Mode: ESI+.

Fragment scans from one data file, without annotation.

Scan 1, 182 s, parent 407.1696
mass Abundance
245.1176 1.000
215.9218 0.780
187.1116 0.698
273.1489 0.542
357.1331 0.250
343.1499 0.211
215.1064 0.201
283.1332 0.197
218.0461 0.151
245.1540 0.150

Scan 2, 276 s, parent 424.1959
mass Abundance
69.0337 1.000
215.1073 0.921
257.0808 0.903
213.0916 0.894
185.0959 0.797
221.1304 0.732
69.9209 0.515
180.9941 0.495
187.0758 0.487
101.9481 0.474

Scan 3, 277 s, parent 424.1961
mass Abundance
215.7845 1.000
313.1432 0.828
185.0959 0.234
389.1587 0.226
243.1004 0.206
75.9228 0.157
422.2905 0.154
318.9722 0.154
295.1335 0.143

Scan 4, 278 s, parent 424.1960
mass Abundance
215.7824 1.000
313.1412 0.205
257.0811 0.159
389.1572 0.149

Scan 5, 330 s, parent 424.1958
mass Abundance
269.1531 1.000
327.1583 0.639
245.1173 0.403
345.1691 0.251
73.0650 0.248
299.1627 0.242
283.1684 0.234
255.1738 0.231
313.1427 0.226
187.1118 0.168

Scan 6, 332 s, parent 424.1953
mass Abundance
364.1828 1.000
269.1538 0.755
187.1116 0.672
185.0966 0.316
245.1164 0.245
213.0915 0.244
421.7469 0.158
231.1002 0.155
333.1659 0.155
125.0894 0.137

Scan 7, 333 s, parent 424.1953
mass Abundance
269.1525 1.000
215.7692 0.724
364.1831 0.586
215.7948 0.310
393.1902 0.306
345.1677 0.291
327.1591 0.282
245.1178 0.246
363.1782 0.214
313.1432 0.207

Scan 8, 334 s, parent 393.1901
mass Abundance
215.8032 1.000
188.1143 0.652
362.0746 0.182
67.0398 0.158
280.1122 0.156
55.0546 0.151
178.9714 0.146

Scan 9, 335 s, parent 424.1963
mass Abundance
331.1537 1.000
313.1422 0.647
215.7668 0.318
215.7918 0.257
227.1059 0.212
304.2598 0.162
293.1359 0.149
329.1343 0.145
215.1056 0.138
269.1531 0.137

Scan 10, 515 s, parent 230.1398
mass Abundance
144.9470 1.000
230.1400 0.535
188.9365 0.294
206.9473 0.209
79.0214 0.046
